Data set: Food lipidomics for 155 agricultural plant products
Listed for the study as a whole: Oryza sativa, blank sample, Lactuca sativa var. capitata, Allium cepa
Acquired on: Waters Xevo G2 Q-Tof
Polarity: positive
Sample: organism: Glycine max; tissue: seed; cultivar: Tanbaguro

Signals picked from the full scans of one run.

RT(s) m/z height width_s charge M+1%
681 872.752 6.1e2 4 - -
681 1003.947 1.3e3 5 - -
681 1017.925 1.0e3 10 - -
681 444.412 5.5e2 3 - -
682 213.113 6.6e2 12 - -
682 691.508 6.2e2 11 - -
683 171.147 9.6e2 14 - -
683 211.135 6.2e2 5 - -
684 1018.956 7.5e2 10 - -
684 450.342 6.0e2 6 - -
685 1019.911 2.0e3 7 1 78
685 1035.885 1.1e3 5 - -
686 1019.867 1.2e3 7 - -
686 1035.863 1.1e3 5 1 75
686 139.046 9.3e2 6 - -
686 205.086 6.4e2 4 - -
686 209.118 5.7e2 7 - -
686 155.110 5.5e2 7 - -
687 901.810 1.8e3 5 - -
687 875.799 1.2e3 4 - -
687 151.096 1.0e3 12 - -
687 978.950 9.9e2 3 1 54
687 1057.967 7.1e2 8 - -
687 371.313 6.6e2 8 - -
687 199.175 6.2e2 4 - -
688 1017.943 2.0e3 10 - -
688 979.908 9.7e2 4 - -
688 714.507 8.7e2 7 - -
688 444.406 7.4e2 7 - -
689 872.760 1.8e3 2 - -
689 280.165 5.9e2 5 - -
690 251.183 1.6e3 8 - -
690 1043.986 6.0e2 5 - -
690 195.131 7.8e2 6 - -
690 413.267 7.8e2 5 - -
690 163.131 6.3e2 5 - -
690 1018.939 1.2e3 2 - -
690 894.764 8.7e2 3 - -
690 690.511 7.4e2 4 - -
690 877.805 6.8e2 7 - -
690 279.157 1.9e3 28 - -
690 981.878 9.7e2 6 - -
691 211.134 6.2e2 7 - -
691 153.090 5.9e2 3 - -
691 504.326 5.5e2 2 - -
691 450.315 8.2e2 1 - -
691 872.776 1.4e3 2 - -
691 714.482 6.7e2 2 - -
691 989.931 5.8e2 2 - -
691 690.498 1.2e3 6 - -
691 477.371 5.9e2 3 - -
691 269.137 5.7e2 1 - -
692 171.146 1.4e3 3 - -
692 1005.956 1.1e3 2 - -
692 444.398 7.6e2 6 - -
692 895.737 7.4e2 6 - -
692 193.142 1.4e3 12 - -
692 227.128 1.1e3 69 - -
692 1016.991 6.5e2 4 - -
692 188.959 1.9e3 18 - -
692 420.322 1.1e3 3 - -
693 1007.898 1.5e3 10 - -
693 441.299 8.2e2 3 - -
693 903.818 8.1e2 10 - -
693 195.130 6.2e2 3 - -
693 421.323 5.4e2 5 - -
694 111.088 8.0e2 3 - -
694 902.834 7.6e2 4 - -
694 267.153 6.5e2 5 - -
694 151.098 1.0e3 10 - -
694 875.779 7.3e2 8 - -
694 1023.872 6.9e2 6 - -
694 1030.964 6.2e2 6 - -
694 166.956 5.6e2 7 - -
695 156.137 9.1e2 2 - -
695 450.347 5.5e2 8 - -
696 1008.885 6.3e2 6 1 67
696 1043.963 1.4e3 9 - -
696 1040.970 1.3e3 4 - -
696 156.109 5.7e2 3 - -
697 129.104 1.4e3 115 - -
697 399.344 1.0e3 5 - -
698 1041.960 8.6e2 6 - -
698 1005.939 7.3e2 7 - -
698 420.319 1.9e3 6 - -
698 327.007 7.7e2 3 - -
698 183.103 7.0e2 6 - -
698 1008.908 6.5e2 2 - -
698 877.819 5.5e2 4 - -
698 169.086 1.1e3 13 - -
698 405.265 7.6e2 2 - -
698 1044.995 5.6e2 4 - -
699 171.098 1.0e3 2 - -
699 714.507 9.6e2 3 - -
699 227.123 8.6e2 3 - -
699 876.782 1.2e3 6 - -
699 190.959 1.4e3 58 - -
699 1005.962 9.1e2 4 - -
699 421.328 6.7e2 2 - -
699 116.104 6.4e2 2 - -
699 151.090 5.6e2 8 - -
700 139.049 1.3e3 1 - -
700 894.728 7.0e2 3 - -
700 309.226 6.7e2 5 - -
700 211.136 6.7e2 4 - -
700 227.201 5.6e2 2 - -
700 1007.880 8.3e2 2 - -
700 876.796 1.9e3 2 - -
700 155.108 9.6e2 5 - -
700 870.744 8.1e2 1 - -
700 848.769 7.7e2 1 - -
700 428.374 7.1e2 2 - -
700 211.133 6.7e2 4 - -
700 185.118 6.3e2 12 - -
700 213.112 6.0e2 2 - -
700 227.130 1.0e3 4 - -
700 1030.961 6.9e2 2 - -
700 371.307 6.8e2 2 - -
700 114.095 6.0e2 2 - -
701 260.150 6.2e2 2 - -
701 102.093 5.7e2 16 - -
701 420.324 1.5e3 2 - -
701 205.091 7.2e2 2 - -
701 427.377 1.9e3 46 - -
701 873.756 1.1e3 3 - -
701 338.344 7.7e2 4 - -
702 166.956 5.9e2 2 - -
702 899.785 1.7e3 4 - -
702 897.793 9.5e2 5 - -
702 427.373 1.4e3 2 - -
702 714.500 1.4e3 5 - -
702 399.347 1.2e3 18 - -
702 128.107 6.2e2 1 - -
702 229.140 6.1e2 4 - -
702 169.090 5.9e2 2 - -
702 262.164 7.1e2 2 - -
703 227.124 1.2e3 2 - -
703 901.783 7.9e2 2 - -
703 127.110 7.6e2 2 - -
703 205.084 5.6e2 1 - -
703 309.231 5.6e2 2 - -
703 193.145 1.2e3 11 - -
703 428.382 8.0e2 3 - -
703 897.760 1.6e3 2 - -
703 285.178 5.7e2 1 - -
704 1029.950 1.3e3 4 - -
704 114.091 9.7e2 2 - -
704 894.743 1.2e3 10 - -
704 1003.932 1.0e3 2 - -
704 195.120 5.9e2 1 - -
704 993.927 5.6e2 2 - -
705 874.782 1.3e3 3 1 65
705 1032.964 7.5e2 2 - -
705 1031.990 9.1e2 5 - -
705 1029.935 7.4e2 3 - -
705 449.337 7.3e2 2 - -
705 393.285 6.4e2 3 - -
705 450.344 5.4e2 5 - -
705 171.150 9.0e2 14 - -
705 1033.963 8.5e2 5 - -
705 870.754 8.1e2 2 - -
705 130.159 7.8e2 1 - -
705 996.924 5.5e2 3 - -
705 251.188 1.6e3 11 - -
705 714.513 1.1e3 6 - -
705 227.128 9.1e2 3 - -
705 195.124 7.4e2 3 - -
705 1005.974 6.6e2 3 - -
705 691.505 5.4e2 5 - -
706 1031.954 1.6e3 2 - -
706 183.107 7.0e2 2 - -
707 1011.859 7.3e2 3 1 58
707 902.825 1.6e3 3 - -
707 899.797 1.3e3 2 - -
707 171.101 8.0e2 2 - -
708 996.901 1.1e3 8 - -
708 1033.996 7.0e2 6 - -
709 1032.955 1.3e3 7 - -
709 211.134 7.4e2 3 - -
709 993.951 1.1e3 9 - -
709 169.087 9.8e2 6 - -
709 1028.937 5.8e2 5 - -
710 995.895 1.3e3 8 - -
710 420.321 1.2e3 4 - -
710 899.785 9.5e2 6 - -
711 227.125 7.0e2 6 - -
711 449.339 6.9e2 9 - -
711 903.827 5.5e2 4 - -
711 904.844 5.4e2 6 - -
711 902.796 1.2e3 4 - -
711 207.156 7.4e2 2 - -
712 874.789 1.1e3 5 - -
712 1031.956 1.3e3 3 - -
713 117.091 6.0e2 2 - -
713 894.761 1.1e3 8 - -
713 211.130 7.2e2 4 - -
713 413.262 7.1e2 3 - -
713 1011.867 6.7e2 2 - -
713 155.108 8.0e2 1 - -
713 293.175 6.1e2 9 - -
